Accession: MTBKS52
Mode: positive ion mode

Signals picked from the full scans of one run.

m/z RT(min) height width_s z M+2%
592.584 14.94 2.1e1 8 - -
639.176 14.94 1.0e1 5 - -
571.503 14.94 9.1e0 5 - -
113.518 14.94 8.1e0 9 - -
313.280 14.95 3.6e1 7 - -
593.590 14.95 1.4e1 3 - -
652.671 14.95 1.4e1 3 - -
185.996 14.95 1.3e1 3 - -
516.467 14.95 1.1e1 2 - -
103.961 14.95 1.0e1 4 - -
556.588 14.95 1.0e1 4 - -
467.289 14.95 8.8e0 4 - -
597.634 14.95 8.1e0 3 - -
282.918 14.95 7.1e0 7 - -
172.999 14.95 6.1e0 4 - -
538.546 14.96 2.3e1 6 - -
313.920 14.96 2.1e1 7 - -
540.550 14.96 1.7e1 5 - -
138.979 14.96 1.5e1 3 - -
578.575 14.97 2.4e1 7 - -
634.643 14.97 1.6e1 6 - -
504.461 14.97 1.5e1 7 - -
156.994 14.98 1.4e1 5 - -
565.570 14.98 1.0e1 3 - -
165.995 14.98 3.9e1 9 - -
715.203 14.98 1.6e1 4 - -
662.653 14.98 1.5e1 5 - -
470.481 14.98 1.2e1 3 - -
154.968 14.98 1.2e1 4 - -
714.676 14.98 9.1e0 4 - -
674.673 14.98 8.7e0 6 - -
672.659 14.99 1.6e1 2 - -
625.670 14.99 9.2e0 2 - -
634.629 15.00 1.8e1 7 - -
492.463 15.00 1.7e1 6 - -
285.917 15.00 1.6e1 4 - -
136.031 15.00 7.2e0 4 - -
113.972 15.01 2.5e1 12 - -
535.521 15.01 2.1e1 4 - -
482.469 15.01 2.0e1 5 - -
554.581 15.01 2.0e1 4 - -
621.625 15.01 1.2e1 7 - -
509.509 15.01 1.2e1 6 - -
188.983 15.01 1.0e1 8 - -
241.892 15.02 3.1e1 6 - -
286.915 15.02 2.6e1 5 - -
618.605 15.02 2.3e1 6 - -
572.524 15.02 1.3e1 6 - -
668.605 15.02 1.1e1 5 - -
666.594 15.02 8.1e0 4 - -
117.964 15.03 2.4e1 10 - -
566.581 15.03 2.3e1 11 - -
602.576 15.03 1.6e1 5 - -
507.273 15.03 1.6e1 7 - -
497.499 15.03 1.1e1 6 - -
592.581 15.04 2.5e1 4 - -
561.544 15.04 1.2e1 3 - -
577.560 15.04 1.2e1 8 - -
698.662 15.04 8.8e0 5 - -
138.984 15.04 3.1e1 6 - -
632.622 15.04 1.9e1 3 - -
137.976 15.04 1.5e1 4 - -
468.472 15.04 1.4e1 5 - -
581.589 15.04 1.4e1 4 - -
654.586 15.04 8.1e0 3 - -
580.578 15.05 2.7e1 2 - -
624.671 15.05 2.0e1 6 - -
103.960 15.05 1.8e1 18 - -
638.308 15.05 1.0e1 4 - -
484.503 15.06 2.2e1 4 - -
584.624 15.06 1.4e1 3 - -
182.201 15.06 1.2e1 4 - -
354.944 15.06 1.1e1 4 - -
534.516 15.07 2.6e1 3 - -
338.351 15.07 2.3e1 10 - -
567.577 15.07 1.7e1 7 - -
927.291 15.07 1.2e1 4 - -
273.183 15.07 8.1e0 4 - -
578.583 15.08 2.4e1 3 - -
537.535 15.08 1.9e1 7 - -
541.220 15.08 1.9e1 3 - -
149.029 15.08 1.2e1 3 - -
675.678 15.08 1.1e1 6 - -
113.520 15.09 1.4e1 7 - -
547.516 15.09 1.3e1 5 - -
569.594 15.09 1.0e1 6 - -
522.514 15.09 3.4e1 4 - -
496.496 15.09 2.6e1 5 - -
100.960 15.09 2.0e1 5 - -
154.976 15.09 1.7e1 5 - -
519.487 15.09 8.1e0 5 - -
284.916 15.10 4.2e1 4 - -
662.678 15.10 1.8e1 6 - -
282.290 15.10 1.4e1 5 - -
402.829 15.10 1.0e1 3 - -
570.490 15.10 1.0e1 3 - -
302.988 15.10 8.1e0 5 - -
256.922 15.11 3.1e1 5 - -
546.503 15.11 2.2e1 5 - -
609.607 15.11 1.4e1 5 - -
101.972 15.11 1.4e1 6 - -
539.536 15.11 1.1e1 5 - -
105.954 15.11 8.1e0 6 - -
286.915 15.12 2.9e1 5 - -
114.019 15.12 2.8e1 21 - -
549.522 15.12 1.8e1 4 - -
183.967 15.12 1.6e1 5 - -
649.666 15.12 1.3e1 4 - -
510.515 15.13 3.1e1 3 - -
244.899 15.13 2.5e1 4 - -
574.548 15.13 2.4e1 5 - -
102.137 15.13 1.5e1 6 - -
523.510 15.13 1.4e1 7 - -
541.563 15.13 1.2e1 5 - -
137.974 15.14 1.7e1 3 - -
553.559 15.14 1.4e1 11 - -
291.906 15.14 1.0e1 8 - -
389.816 15.14 5.1e0 4 - -
562.541 15.15 3.3e1 9 - -
241.894 15.15 2.4e1 8 - -
527.527 15.15 1.3e1 4 - -
111.844 15.15 8.1e0 3 - -
548.537 15.15 3.1e1 6 - -
508.494 15.15 3.0e1 10 - -
593.591 15.15 2.3e1 4 - -
156.993 15.15 1.9e1 5 - -
541.212 15.15 1.3e1 5 - -
167.999 15.16 1.9e1 6 - -
102.511 15.16 1.6e1 16 - -
101.512 15.17 4.2e1 30 - -
551.547 15.17 2.5e1 5 - -
715.197 15.17 1.9e1 11 - -
694.696 15.17 1.0e1 4 - -
102.099 15.17 6.1e0 4 - -
596.618 15.18 2.6e1 6 - -
137.970 15.18 2.2e1 2 - -
142.994 15.19 3.7e1 21 - -
241.899 15.19 2.4e1 6 - -
100.962 15.19 2.0e1 14 - -
117.963 15.19 1.9e1 4 - -
504.458 15.19 1.8e1 5 - -
468.463 15.19 1.4e1 5 - -
101.969 15.19 1.0e1 5 - -
453.798 15.20 3.6e1 15 - -
110.022 15.20 3.5e1 27 - -
662.662 15.20 2.0e1 6 - -
494.474 15.20 2.7e1 5 1 -
646.643 15.20 2.1e1 5 - -
313.287 15.20 2.0e1 3 - -
507.281 15.20 1.9e1 8 - -
511.516 15.20 1.7e1 3 - -
109.522 15.20 1.1e1 5 - -
111.281 15.20 1.0e1 6 - -
651.687 15.20 8.1e0 3 - -
654.332 15.20 7.1e0 5 - -
313.915 15.21 2.4e1 4 - -
246.889 15.21 1.2e1 8 - -
587.533 15.21 8.1e0 5 - -
101.014 15.22 3.8e1 38 - -
567.585 15.22 1.8e1 2 - -
182.200 15.22 1.6e1 3 - -
521.501 15.22 1.5e1 3 - -
110.521 15.22 7.1e0 3 - -
707.504 15.22 6.1e0 4 - -
502.440 15.22 6.1e0 3 - -
564.555 15.23 3.5e1 11 - -
138.983 15.23 3.4e1 8 - -
496.488 15.23 2.6e1 3 - -
594.605 15.23 2.5e1 6 - -
927.257 15.23 1.4e1 7 - -
562.551 15.24 3.5e1 6 - -
580.583 15.24 3.1e1 11 - -
338.357 15.24 2.8e1 7 - -
636.652 15.24 2.5e1 6 - -
525.536 15.24 1.7e1 4 - -
539.541 15.24 1.6e1 8 - -
621.623 15.24 1.4e1 6 - -
113.521 15.24 1.1e1 6 - -
508.498 15.25 2.8e1 5 1 -
532.494 15.25 2.5e1 14 - -
553.554 15.25 2.5e1 3 - -
285.921 15.25 1.5e1 6 - -
586.555 15.25 1.5e1 5 - -
702.696 15.25 1.0e1 7 - -
300.923 15.25 8.1e0 4 - -
453.794 15.26 3.5e1 6 - -
512.522 15.26 2.5e1 4 - -
607.609 15.26 1.6e1 5 - -
584.626 15.26 1.6e1 2 - -
522.508 15.26 3.8e1 11 - -
548.525 15.26 3.6e1 10 - -
506.479 15.26 2.5e1 11 - -
577.552 15.26 2.0e1 5 - -
575.544 15.26 1.7e1 3 - -
511.518 15.26 1.3e1 5 - -
547.506 15.26 1.1e1 4 - -
136.029 15.26 1.0e1 6 - -
149.030 15.26 9.3e0 5 - -
427.298 15.26 9.1e0 4 - -
707.504 15.26 6.1e0 4 - -
520.490 15.27 3.1e1 10 - -
610.647 15.27 2.1e1 4 - -
603.572 15.27 1.0e1 5 - -
166.001 15.28 4.2e1 3 - -
538.532 15.28 3.5e1 5 - -
608.617 15.28 3.1e1 11 - -
554.569 15.28 3.1e1 5 - -
560.529 15.28 3.1e1 6 - -
498.512 15.28 2.3e1 6 - -
207.021 15.28 1.5e1 3 - -
597.637 15.28 1.3e1 4 - -
451.787 15.28 1.2e1 8 - -
624.657 15.29 2.5e1 6 - -
630.591 15.29 2.0e1 6 - -
183.974 15.29 2.0e1 6 - -
313.280 15.29 1.8e1 5 - -
101.970 15.29 1.3e1 3 - -
111.284 15.29 7.1e0 14 - -
284.924 15.30 4.1e1 6 - -
688.687 15.30 1.7e1 5 - -
485.501 15.30 1.2e1 4 - -
618.603 15.31 2.9e1 13 - -
631.632 15.31 1.5e1 3 - -
598.627 15.31 1.3e1 6 - -
109.525 15.31 1.0e1 3 - -
146.985 15.31 2.6e1 12 - -
646.653 15.31 2.1e1 4 - -
102.134 15.31 1.9e1 11 - -
547.519 15.31 1.8e1 3 - -
569.604 15.31 1.7e1 6 - -
172.988 15.31 1.0e1 8 - -
282.928 15.31 7.1e0 4 - -
524.528 15.32 3.8e1 19 - -
561.534 15.32 2.0e1 4 - -
103.962 15.32 1.9e1 7 - -
179.001 15.32 1.2e1 6 - -
578.572 15.33 3.5e1 8 - -
606.614 15.33 3.4e1 3 - -
540.550 15.33 2.8e1 5 - -
616.598 15.33 2.6e1 7 - -
600.559 15.33 2.3e1 4 - -
674.665 15.33 2.2e1 5 - -
113.967 15.33 1.9e1 6 - -
542.578 15.33 1.4e1 4 - -
125.978 15.33 9.0e0 7 - -
552.552 15.34 4.0e1 6 - -
512.528 15.34 3.1e1 3 - -
674.679 15.34 2.1e1 5 - -
621.628 15.34 2.0e1 10 - -
640.687 15.34 2.0e1 5 - -
535.506 15.34 1.7e1 8 - -
154.977 15.34 1.3e1 4 - -
494.490 15.35 2.7e1 4 - -
553.569 15.35 2.1e1 4 - -
563.546 15.35 1.8e1 6 - -
167.989 15.35 1.5e1 4 - -
466.432 15.35 1.4e1 7 - -
522.515 15.36 3.2e1 5 - -
117.966 15.36 2.8e1 15 - -
577.567 15.36 2.5e1 5 - -
664.680 15.36 2.4e1 5 - -
612.578 15.36 1.9e1 3 - -
185.988 15.36 1.7e1 5 - -
598.520 15.36 1.6e1 5 - -
167.996 15.36 1.6e1 6 - -
718.698 15.36 1.3e1 5 - -
704.718 15.36 1.0e1 4 - -
724.670 15.36 6.1e0 4 - -
574.541 15.37 3.3e1 5 - -
622.634 15.37 3.1e1 16 - -
602.584 15.37 2.7e1 4 - -
636.637 15.37 2.2e1 3 - -
140.964 15.37 1.9e1 3 - -
564.567 15.37 4.4e1 5 - -
165.996 15.37 3.9e1 8 - -
632.619 15.37 2.8e1 11 - -
635.656 15.37 2.3e1 5 - -
511.508 15.37 1.9e1 6 - -
528.550 15.37 1.4e1 5 - -
716.219 15.37 1.4e1 5 - -
110.019 15.38 2.5e1 6 - -
716.737 15.38 1.0e1 4 - -
660.656 15.39 3.1e1 6 - -
658.623 15.39 3.0e1 5 - -
530.470 15.39 1.1e1 4 - -
217.114 15.39 9.1e0 4 - -
536.531 15.40 4.4e1 11 - -
620.617 15.40 3.2e1 8 - -
547.505 15.40 1.6e1 5 - -
524.522 15.41 4.3e1 6 - -
453.803 15.41 3.0e1 6 - -
484.494 15.41 2.1e1 10 - -
578.583 15.42 3.7e1 5 - -
622.641 15.42 3.1e1 5 - -
596.614 15.42 3.0e1 10 - -
482.476 15.42 2.4e1 4 - -
565.560 15.42 2.2e1 8 - -
691.685 15.42 1.1e1 8 - -
514.543 15.42 1.1e1 4 - -
562.543 15.42 3.6e1 6 - -
588.557 15.42 3.5e1 12 - -
506.485 15.42 2.7e1 12 - -
579.574 15.42 2.2e1 4 - -
468.465 15.42 1.6e1 5 - -
631.597 15.42 1.5e1 2 - -
483.469 15.42 1.2e1 5 - -
522.505 15.43 3.2e1 7 - -
256.930 15.43 2.2e1 5 - -
494.481 15.43 2.0e1 5 - -
125.978 15.43 1.2e1 2 - -
533.493 15.43 1.1e1 9 - -
928.232 15.44 1.4e1 3 - -
171.153 15.44 1.0e1 4 - -
145.960 15.45 4.1e1 6 - -
650.660 15.45 3.1e1 12 - -
605.600 15.45 2.4e1 7 - -
715.206 15.45 2.2e1 4 - -
555.587 15.45 1.9e1 4 - -
140.968 15.45 1.9e1 6 - -
100.963 15.45 1.7e1 17 - -
587.541 15.45 1.3e1 4 - -
185.994 15.45 1.2e1 9 - -
138.984 15.46 3.7e1 9 - -
632.611 15.46 2.9e1 6 - -
668.644 15.46 1.5e1 5 - -
131.538 15.46 5.1e0 3 - -
534.513 15.47 3.3e1 14 - -
539.545 15.47 2.7e1 12 - -
102.135 15.47 1.9e1 3 - -
136.028 15.47 1.6e1 4 - -
102.098 15.47 1.1e1 6 - -
124.970 15.47 9.1e0 5 - -
554.571 15.47 4.3e1 8 - -
110.022 15.47 3.1e1 19 - -
674.678 15.47 2.2e1 4 - -
114.022 15.47 2.1e1 4 - -
569.594 15.47 1.4e1 4 - -
634.638 15.48 4.0e1 4 - -
581.589 15.48 2.9e1 6 - -
616.593 15.48 2.8e1 4 - -
586.543 15.48 2.2e1 5 - -
535.513 15.48 2.0e1 8 - -
531.384 15.48 1.0e1 3 - -
546.514 15.49 2.8e1 12 - -
579.572 15.49 2.5e1 5 - -
602.572 15.49 2.5e1 4 - -
498.516 15.49 2.4e1 6 - -
603.569 15.49 1.8e1 5 - -
113.969 15.49 1.7e1 3 - -
635.649 15.49 1.7e1 6 - -
716.712 15.49 1.3e1 3 - -
706.739 15.49 1.0e1 3 - -
574.531 15.50 3.8e1 2 - -
532.495 15.50 2.5e1 7 - -
147.958 15.50 9.1e0 5 - -
245.893 15.51 4.0e1 4 - -
628.581 15.51 2.1e1 3 - -
241.894 15.51 2.0e1 5 - -
523.507 15.51 1.8e1 3 - -
504.461 15.51 1.5e1 3 - -
500.520 15.51 1.5e1 3 - -
244.899 15.51 1.3e1 3 - -
112.112 15.51 8.8e0 4 - -
186.990 15.52 3.8e1 8 - -
577.556 15.52 3.2e1 7 - -
678.708 15.52 2.6e1 3 - -
650.656 15.52 2.6e1 3 - -
165.991 15.52 2.5e1 4 - -
670.644 15.52 1.4e1 4 - -
273.178 15.52 1.3e1 4 - -
510.508 15.53 3.8e1 10 - -
115.970 15.53 3.6e1 11 - -
595.607 15.53 2.9e1 8 - -
692.703 15.53 1.9e1 4 - -
563.550 15.53 3.1e1 4 - -
103.959 15.53 2.5e1 4 - -
616.587 15.53 2.5e1 4 - -
482.481 15.53 2.3e1 5 - -
245.889 15.54 3.9e1 13 - -
715.194 15.54 2.4e1 4 - -
561.533 15.54 2.1e1 4 - -
541.562 15.54 1.9e1 8 - -
527.542 15.54 1.8e1 4 - -
647.637 15.54 1.3e1 4 - -
274.907 15.54 7.1e0 5 - -
508.499 15.55 3.9e1 7 - -
101.513 15.55 2.8e1 4 - -
768.754 15.55 8.1e0 5 - -
562.539 15.56 4.3e1 3 - -
622.634 15.56 3.9e1 6 - -
534.519 15.56 3.3e1 5 - -
684.651 15.56 1.9e1 5 - -
633.609 15.56 1.6e1 4 - -
273.171 15.56 1.4e1 5 - -
183.968 15.56 1.3e1 5 - -
530.470 15.56 1.2e1 6 - -
525.535 15.57 2.2e1 3 - -
629.581 15.57 1.3e1 6 - -
573.519 15.57 1.0e1 4 - -
605.597 15.58 2.7e1 7 - -
